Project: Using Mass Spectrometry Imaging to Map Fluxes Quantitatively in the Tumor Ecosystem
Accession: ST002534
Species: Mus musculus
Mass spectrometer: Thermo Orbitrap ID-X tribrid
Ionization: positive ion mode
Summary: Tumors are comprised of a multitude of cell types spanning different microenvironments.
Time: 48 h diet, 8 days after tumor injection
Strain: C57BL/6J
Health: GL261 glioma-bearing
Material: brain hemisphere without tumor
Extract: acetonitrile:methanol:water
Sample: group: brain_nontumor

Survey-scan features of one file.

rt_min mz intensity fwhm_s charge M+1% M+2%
4.07 118.122 1.0e4 20 - - -
4.07 213.123 7.0e3 24 - - -
4.07 82.048 6.1e3 41 - - -
4.07 102.055 5.7e3 28 - - -
4.10 173.478 4.8e4 24 - - -
4.10 162.075 4.4e4 13 - - -
4.10 292.073 2.7e4 16 - - -
4.10 132.056 1.7e4 17 - - -
4.10 155.010 1.3e4 7 - - -
4.10 94.040 1.3e4 7 - - -
4.10 400.182 1.1e4 20 - - -
4.10 382.146 9.8e3 11 - - -
4.10 90.021 7.1e3 41 - - -
4.10 84.044 7.0e3 17 - - -
4.13 190.107 4.2e4 42 - - -
4.13 175.071 2.5e4 9 - - -
4.13 130.159 2.3e4 7 - - -
4.13 480.176 2.0e4 15 - - -
4.13 138.091 2.0e4 15 - - -
4.13 137.036 8.4e3 13 - - -
4.13 107.060 6.1e3 41 - - -
4.13 137.033 4.4e3 15 - - -
4.16 130.050 4.9e4 7 - - -
4.16 144.982 3.0e4 11 - - -
4.16 116.143 2.0e4 18 - - -
4.16 270.085 1.8e4 13 - - -
4.16 88.112 1.7e4 22 - - -
4.16 719.119 1.4e4 11 - - -
4.16 373.062 1.3e4 13 - - -
4.16 575.124 1.2e4 13 - - -
4.16 439.194 9.2e3 11 - - -
4.16 100.076 8.7e3 36 - - -
4.16 395.153 6.4e3 11 - - -
4.16 112.076 4.0e3 18 - - -
4.19 158.045 3.9e4 9 - - -
4.19 307.044 3.4e4 16 - - -
4.19 104.037 2.9e4 9 - - -
4.19 116.071 2.7e4 17 - - -
4.19 197.053 2.0e4 9 - - -
4.19 430.156 1.7e4 9 - - -
4.19 158.154 1.6e4 32 - - -
4.19 130.086 1.2e4 15 - - -
4.19 138.030 9.7e3 15 - - -
4.19 132.077 8.4e3 17 - - -
4.19 80.045 8.0e3 47 - - -
4.19 502.158 7.1e3 11 - - -
4.19 451.039 6.7e3 15 - - -
4.22 84.044 4.1e4 9 - - -
4.22 114.091 1.7e4 9 - - -
4.22 372.151 1.5e4 15 - - -
4.22 125.107 4.2e3 17 - - -
4.25 338.050 2.6e4 9 - - -
4.25 340.047 2.3e4 9 - - -
4.25 713.067 2.2e4 7 - - -
4.25 711.070 2.1e4 9 - - -
4.25 715.064 1.9e4 7 - - -
4.25 717.061 1.5e4 7 - - -
4.25 285.047 1.4e4 7 - - -
4.25 139.098 6.8e3 13 - - -
4.25 129.066 5.7e3 17 - - -
4.25 97.065 3.4e3 25 - - -
4.28 130.159 2.0e4 9 - - -
4.28 261.144 1.0e4 23 - - -
4.28 218.139 9.6e3 17 - - -
4.28 95.060 8.7e3 11 - - -
4.31 87.100 1.8e4 11 - - -
4.31 173.092 1.5e4 8 - - -
4.31 90.091 1.3e4 33 - - -
4.31 179.048 1.2e4 10 - - -
4.31 69.070 9.8e3 7 - - -
4.31 130.086 9.5e3 10 - - -
4.31 93.045 8.6e3 15 - - -
4.31 103.075 7.5e3 12 - - -
4.31 370.233 6.8e3 6 - - -
4.31 192.050 6.6e3 15 - - -
4.31 372.036 6.5e3 11 - - -
4.31 218.113 6.4e3 11 - - -
4.31 118.122 5.4e3 15 - - -
4.31 170.117 4.3e3 38 - - -
4.31 189.087 4.3e3 19 - - -
4.31 80.037 4.2e3 13 - - -
4.31 415.211 3.6e3 42 - - -
4.31 126.066 3.3e3 42 - - -
4.31 96.044 2.8e3 11 - - -
4.31 117.032 2.3e3 13 - - -
4.35 152.057 1.2e4 8 - - -
4.35 203.139 5.1e3 10 - - -
4.35 94.065 2.2e3 13 - - -
4.38 123.100 6.9e3 10 - - -
4.38 401.250 6.2e3 17 - - -
4.38 295.129 4.3e3 13 - - -
4.38 138.066 3.4e3 33 - - -
4.38 313.119 2.7e3 17 - - -
4.41 91.028 3.5e4 15 - - -
4.41 388.129 2.2e4 8 - - -
4.41 213.123 1.1e4 37 - - -
4.41 132.077 1.0e4 10 - - -
4.41 123.964 9.8e3 10 - - -
4.41 83.060 9.1e3 13 - - -
4.41 183.043 8.2e3 10 - - -
4.41 92.032 6.6e3 48 - - -
4.41 691.598 5.8e3 25 - - -
4.41 150.054 5.3e3 21 - - -
4.41 793.556 3.9e3 40 - - -
4.41 282.083 3.7e3 10 - - -
4.41 752.558 3.5e3 10 - - -
4.41 214.144 2.9e3 10 - - -
4.41 290.269 2.8e3 37 - - -
4.41 105.953 2.2e3 8 - - -
4.44 190.107 4.1e4 48 - - -
4.44 212.104 3.3e4 15 - - -
4.44 176.128 1.5e4 12 - - -
4.44 248.143 1.1e4 12 - - -
4.44 116.071 8.6e3 8 - - -
4.44 123.080 7.1e3 15 - - -
4.44 210.134 7.1e3 17 - - -
4.44 227.114 5.9e3 13 - - -
4.44 786.601 4.1e3 17 - - -
4.44 74.060 3.9e3 61 - - -
4.44 360.362 3.5e3 21 - - -
4.44 124.076 3.5e3 58 - - -
4.44 160.096 2.8e3 25 - - -
4.44 403.232 2.6e3 56 - - -
4.44 97.076 2.5e3 19 - - -
4.44 94.052 2.3e3 29 - - -
4.44 137.096 2.3e3 27 - - -
4.47 138.054 4.9e4 19 - - -
4.47 102.055 3.1e4 10 - - -
4.47 150.054 1.0e4 8 - - -
4.47 228.036 9.9e3 10 - - -
4.47 87.026 9.5e3 10 - - -
4.47 248.124 9.2e3 12 - - -
4.47 145.986 9.1e3 17 - - -
4.47 222.097 8.2e3 13 - - -
4.47 102.054 7.3e3 13 - - -
4.47 80.045 7.2e3 12 - - -
4.47 253.082 6.0e3 10 - - -
4.47 119.016 5.7e3 10 - - -
4.47 108.068 4.2e3 17 - - -
4.47 110.060 3.5e3 40 - - -
4.47 113.071 3.5e3 21 - - -
4.47 115.050 3.1e3 17 - - -
4.47 130.049 3.0e3 12 - - -
4.47 194.102 3.0e3 12 - - -
4.47 244.191 2.8e3 44 - - -
4.47 258.145 2.8e3 17 - - -
4.47 236.149 2.7e3 27 - - -
4.47 281.113 2.5e3 17 - - -
4.47 196.080 2.5e3 12 - - -
4.47 213.054 2.3e3 8 - - -
4.47 98.071 2.1e3 12 - - -
4.47 131.048 2.1e3 25 - - -
4.47 121.040 2.1e3 15 - - -
4.51 114.066 5.5e4 82 - - -
4.51 130.159 1.9e4 27 - - -
4.51 132.056 1.3e4 19 - - -
4.51 151.096 6.3e3 12 - - -
4.51 118.123 6.1e3 13 - - -
4.51 80.024 5.3e3 21 - - -
4.51 214.099 5.1e3 61 - - -
4.51 111.055 5.0e3 17 - - -
4.51 246.095 4.8e3 13 - - -
4.51 252.109 4.4e3 27 - - -
4.51 151.056 3.4e3 12 - - -
4.51 765.228 2.9e3 10 - - -
4.51 270.144 2.8e3 19 - - -
4.51 136.076 2.3e3 15 - - -
4.54 112.050 4.9e4 12 - - -
4.54 104.052 3.7e4 8 - - -
4.54 224.113 3.5e4 12 1 8 6
4.54 116.143 2.4e4 31 - - -
4.54 166.086 2.0e4 12 - - -
4.54 203.103 1.3e4 15 - - -
4.54 254.081 1.1e4 13 - - -
4.54 186.076 1.0e4 13 - - -
4.54 103.075 8.7e3 19 - - -
4.54 89.060 7.2e3 15 - - -
4.54 123.100 6.5e3 17 - - -
4.54 82.048 6.2e3 19 - - -
4.54 96.044 5.7e3 25 - - -
4.54 188.092 5.6e3 15 - - -
4.54 75.010 5.5e3 21 - - -
4.54 87.044 5.2e3 8 - - -
4.54 194.117 4.5e3 19 - - -
4.54 171.149 4.3e3 13 - - -
4.54 435.209 4.3e3 8 - - -
4.54 215.139 4.1e3 13 - - -
4.54 168.065 4.1e3 15 - - -
4.54 100.112 4.1e3 21 - - -
4.54 148.096 3.8e3 29 - - -
4.54 748.527 3.3e3 21 - - -
4.54 113.060 3.1e3 56 - - -
4.54 275.160 2.8e3 14 - - -
4.54 732.609 2.6e3 46 - - -
4.54 230.113 2.5e3 19 - - -
4.54 532.384 2.5e3 42 - - -
4.57 136.062 4.4e4 56 - - -
4.57 123.055 3.9e4 87 1 6 -
4.57 188.068 3.8e4 8 - - -
4.57 115.050 6.6e3 10 - - -
4.57 90.055 5.7e3 39 - - -
4.57 144.066 4.4e3 38 - - -
4.57 164.092 4.2e3 19 - - -
4.57 176.091 3.5e3 12 - - -
4.57 203.183 2.9e3 46 - - -
4.57 77.026 2.8e3 33 - - -
4.57 237.054 2.6e3 13 - - -
4.57 178.086 2.1e3 10 - - -
4.60 204.087 2.4e4 33 1 11 -
4.60 244.129 2.0e4 14 - - -
4.60 114.091 1.6e4 27 - - -
4.60 102.127 1.6e4 40 - - -
4.60 245.156 6.7e3 10 - - -
4.60 310.176 6.3e3 35 - - -
4.60 130.050 5.9e3 6 - - -
4.60 552.871 5.2e3 35 - - -
4.60 176.971 5.1e3 23 - - -
4.60 162.076 5.1e3 12 - - -
4.60 128.070 4.6e3 29 - - -
4.60 266.070 4.6e3 15 - - -
4.60 512.173 4.5e3 12 - - -
4.60 169.086 2.6e3 60 - - -
4.60 488.358 2.6e3 23 - - -
4.60 151.087 2.5e3 58 - - -
4.60 329.181 2.3e3 27 - - -
4.60 158.081 2.2e3 21 - - -
4.63 244.089 5.4e4 12 1 8 -
4.63 245.161 4.7e4 13 1 9 -
4.63 104.069 3.7e4 15 - - -
4.63 95.024 2.1e4 6 - - -
4.63 455.181 2.0e4 13 1 18 -
4.63 159.092 1.6e4 8 - - -
4.63 170.060 1.3e4 6 - - -
4.63 133.063 9.0e3 17 - - -
4.63 94.040 8.5e3 12 - - -
4.63 244.087 8.0e3 12 - - -
4.63 146.058 7.9e3 15 - - -
4.63 118.064 7.6e3 14 - - -
4.63 282.048 5.9e3 10 - - -
4.63 74.096 5.7e3 21 - - -
4.63 143.073 4.8e3 10 - - -
4.63 120.065 4.5e3 21 - - -
4.63 134.081 4.0e3 15 - - -
4.63 144.079 3.8e3 15 - - -
4.63 837.546 2.9e3 40 - - -
4.63 416.185 2.7e3 12 - - -
4.63 236.073 2.5e3 25 - - -
4.63 220.118 2.4e3 29 - - -
4.63 430.157 2.2e3 12 - - -
4.63 106.040 2.1e3 27 - - -
4.67 144.081 3.6e4 14 1 13 -
4.67 113.048 1.2e4 10 - - -
4.67 188.128 8.4e3 13 - - -
4.67 80.045 7.0e3 12 - - -
4.67 88.076 6.5e3 27 - - -
4.67 111.055 6.4e3 10 - - -
4.67 153.040 6.0e3 12 - - -
4.67 129.102 5.6e3 25 - - -
4.67 154.123 4.4e3 44 - - -
4.67 130.065 3.8e3 12 - - -
4.67 135.066 2.3e3 8 - - -
4.70 170.060 1.5e4 6 - - -
4.70 145.985 9.1e3 10 - - -
4.70 91.054 8.5e3 17 - - -
4.70 82.048 6.9e3 38 - - -
4.70 123.080 6.8e3 10 - - -
4.70 290.160 6.6e3 21 - - -
4.70 126.055 6.4e3 29 - - -
4.70 198.123 5.9e3 27 - - -
4.70 206.154 5.3e3 19 - - -
4.70 160.076 5.2e3 6 - - -
4.70 117.057 4.3e3 14 - - -
4.70 807.573 3.5e3 19 - - -
4.70 111.080 2.5e3 35 - - -
4.70 196.080 2.3e3 15 - - -
4.70 215.094 2.3e3 31 - - -
4.70 228.123 2.2e3 21 - - -
4.73 378.133 2.6e4 10 1 15 -
4.73 244.079 2.2e4 25 1 10 -
4.73 166.071 2.0e4 17 - - -
4.73 365.128 8.1e3 10 - - -
4.73 90.021 6.9e3 14 - - -
4.73 205.118 6.5e3 10 - - -
4.73 108.068 5.3e3 15 - - -
4.73 131.118 5.2e3 17 - - -
4.73 110.071 4.4e3 23 - - -
4.73 80.037 4.3e3 42 - - -
4.73 468.942 4.0e3 14 - - -
4.73 124.039 3.7e3 42 - - -
4.73 198.112 2.6e3 19 - - -
4.73 316.223 2.6e3 10 - - -
4.73 494.005 2.6e3 35 - - -
4.73 239.149 2.5e3 40 - - -
4.73 139.086 2.5e3 17 - - -
4.73 169.097 2.4e3 17 - - -
4.76 152.057 2.2e4 14 - - -
4.76 469.938 1.4e4 15 1 38 23
4.76 547.915 6.7e3 17 1 35 -
4.76 199.180 6.5e3 38 - - -
4.76 218.102 6.5e3 12 - - -
4.76 617.180 5.1e3 42 - - -
4.76 451.927 5.1e3 14 1 33 -
4.76 651.567 4.7e3 52 - - -
4.76 80.024 4.3e3 16 - - -
4.76 154.086 3.9e3 40 - - -
4.76 234.108 3.6e3 12 - - -
4.76 373.950 3.6e3 37 - - -
4.76 261.121 3.5e3 44 - - -
4.76 181.008 3.4e3 10 - - -
4.76 121.101 2.4e3 21 - - -
4.76 137.065 2.3e3 12 - - -
4.76 131.162 2.2e3 17 - - -
4.80 457.112 2.3e4 12 1 24 -
4.80 148.097 9.2e3 14 - - -
4.80 391.961 5.6e3 23 - - -
4.80 189.087 5.4e3 15 - - -
4.80 234.073 4.8e3 50 - - -
4.80 198.124 4.4e3 25 - - -
4.80 142.086 3.9e3 19 - - -
4.80 332.185 3.1e3 58 - - -
4.80 214.087 2.7e3 14 - - -
4.80 182.081 2.7e3 27 - - -
4.80 748.527 2.5e3 19 - - -
4.80 298.097 2.2e3 23 - - -
4.83 72.080 4.3e4 6 - - -
4.83 121.086 1.2e4 15 - - -
4.83 163.071 1.2e4 8 - - -
4.83 133.063 1.1e4 10 - - -
4.83 145.134 8.7e3 23 - - -
4.83 366.133 8.6e3 12 1 28 -
4.83 89.060 7.6e3 8 - - -
4.83 123.080 7.2e3 12 - - -
4.83 250.051 6.3e3 40 - - -
4.83 90.021 6.2e3 19 - - -
4.83 243.109 6.0e3 14 - - -
4.83 107.060 5.0e3 12 - - -
4.83 111.055 4.9e3 15 - - -
4.83 125.071 4.6e3 21 - - -
4.83 148.060 4.0e3 12 - - -
4.83 206.102 3.4e3 8 - - -
4.83 400.887 3.1e3 23 - - -
4.83 178.107 2.9e3 10 - - -
4.83 127.086 2.8e3 8 - - -
4.83 630.848 2.7e3 14 - - -
4.83 147.080 2.5e3 21 - - -
4.83 200.128 2.2e3 37 - - -
4.83 137.071 2.2e3 17 - - -
4.86 104.037 3.9e4 76 1 7 -
4.86 106.053 1.1e4 27 - - -
4.86 257.074 1.1e4 10 - - -
4.86 93.045 1.0e4 37 - - -
4.86 83.060 9.0e3 31 - - -
4.86 176.971 8.2e3 17 - - -
4.86 217.154 7.2e3 10 - - -
4.86 666.586 7.0e3 58 - - -
4.86 171.149 6.1e3 29 - - -
4.86 194.117 5.6e3 21 - - -
4.86 113.071 4.8e3 21 - - -
4.86 427.378 4.6e3 60 - - -
4.86 151.096 4.5e3 19 - - -
4.86 236.938 4.5e3 21 - - -
4.86 100.112 4.3e3 29 - - -
4.86 105.954 3.8e3 27 - - -
4.86 188.054 3.4e3 10 - - -
4.86 112.076 3.3e3 35 - - -
4.86 110.071 3.1e3 12 - - -
4.86 156.077 2.8e3 19 - - -
4.86 75.055 2.5e3 19 - - -
4.89 116.070 5.0e4 8 - - -
4.89 80.049 3.9e4 80 - - -
4.89 84.081 2.5e4 10 - - -
4.89 160.096 1.9e4 8 - - -
4.89 132.056 1.2e4 29 - - -
4.89 196.097 4.6e3 14 - - -
4.89 163.133 4.2e3 29 - - -
4.89 279.101 4.1e3 13 - - -
4.89 196.062 4.0e3 10 - - -
4.89 84.080 3.6e3 25 - - -
4.89 276.066 3.5e3 23 - - -
4.89 115.087 3.5e3 40 - - -
4.89 400.244 3.3e3 42 - - -
4.89 129.066 3.2e3 12 - - -
4.89 119.084 3.1e3 19 - - -
4.89 158.081 3.1e3 19 - - -
4.89 176.128 3.0e3 10 - - -
4.89 217.107 2.8e3 44 - - -
4.89 101.060 2.4e3 21 - - -
4.92 203.139 5.4e4 21 1 8 -
4.92 116.143 2.0e4 23 - - -
4.92 367.143 1.9e4 12 1 16 -
4.92 100.076 7.3e3 15 - - -
4.92 456.883 6.5e3 27 - - -
4.92 87.044 6.3e3 14 - - -
4.92 131.118 6.2e3 19 - - -
4.92 167.076 6.2e3 14 - - -
4.92 356.218 5.9e3 10 - - -
4.92 170.117 5.6e3 21 - - -
4.92 88.076 5.4e3 19 - - -
4.92 474.002 5.3e3 8 - - -
4.92 551.980 4.4e3 8 - - -
